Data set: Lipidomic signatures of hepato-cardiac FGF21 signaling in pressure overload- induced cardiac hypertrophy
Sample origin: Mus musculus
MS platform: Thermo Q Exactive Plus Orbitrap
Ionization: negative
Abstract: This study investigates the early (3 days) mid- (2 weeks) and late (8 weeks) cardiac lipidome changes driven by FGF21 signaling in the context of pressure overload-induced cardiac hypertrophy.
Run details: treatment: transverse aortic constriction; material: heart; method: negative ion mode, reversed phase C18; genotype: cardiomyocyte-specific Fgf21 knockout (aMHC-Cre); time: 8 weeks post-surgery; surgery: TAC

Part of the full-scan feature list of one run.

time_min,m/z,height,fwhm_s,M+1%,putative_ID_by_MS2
4.39,199.8502,8.0e5,11,-,
4.40,204.9395,4.3e5,4,-,
4.42,922.5618,2.3e6,6,59,PC 44:12; C52H80NO8P [M+HCOO]-
4.42,844.5143,4.9e5,7,57,
4.43,784.4933,4.9e6,5,49,PE 40:9; C45H72NO8P [M-H]-
4.44,798.5301,5.2e5,7,44,
4.46,848.5456,1.9e6,7,49,PC 38:7; C46H78NO8P [M+HCOO]-
4.50,719.5353,5.3e5,5,43,SM 32:1;O2; C37H75N2O6P [M+HCOO]-
4.53,160.8915,6.6e5,63,-,
4.55,881.5197,1.6e6,5,53,PI 38:6; C47H79O13P [M-H]-
4.57,822.5303,3.0e6,7,50,
4.61,769.5033,4.9e5,6,46,PG 36:4; C42H75O10P [M-H]-
4.64,824.5459,3.7e6,6,48,
4.64,188.8866,4.4e5,19,-,
4.65,156.8936,5.5e5,31,-,
4.65,204.9395,5.0e5,23,-,
4.66,834.5091,9.6e5,6,51,PE 44:12; C49H74NO8P [M-H]-
4.69,745.5513,3.5e6,6,43,SM 34:2;O2; C39H77N2O6P [M+HCOO]-
4.70,898.5616,2.2e6,6,57,PC 42:10; C50H80NO8P [M+HCOO]-
4.72,771.5190,1.4e6,6,44,
4.73,760.4929,7.0e5,7,47,C43H71NO8P-
4.75,160.8915,5.4e5,6,-,
4.79,848.5456,6.0e6,9,54,
4.80,924.5774,5.0e5,6,56,PC 44:11; C52H82NO8P [M+HCOO]-
4.82,734.4775,1.1e6,6,40,PE 36:6; C41H70NO8P [M-H]-
4.84,199.8502,6.7e5,13,-,
4.84,240.8250,5.4e5,8,-,
4.85,857.5194,4.8e6,6,49,
4.86,798.5299,6.0e5,6,45,PC 34:4; C42H76NO8P [M+HCOO]-
4.89,793.5030,4.8e5,7,47,PG 38:6; C44H75O10P [M-H]-
4.93,187.8878,5.0e5,259,-,
4.93,161.8927,4.2e5,8,-,
4.95,874.5611,6.2e7,7,54,
4.95,162.8921,1.1e6,5,-,
4.95,768.4977,8.5e5,6,54,
4.95,160.8914,7.0e5,60,-,
4.95,156.8936,6.6e5,20,-,
4.95,814.5400,5.5e5,7,61,C47H78NO8P [M-H]-
4.95,745.6108,4.5e5,10,-,
4.95,828.5191,4.2e5,7,57,
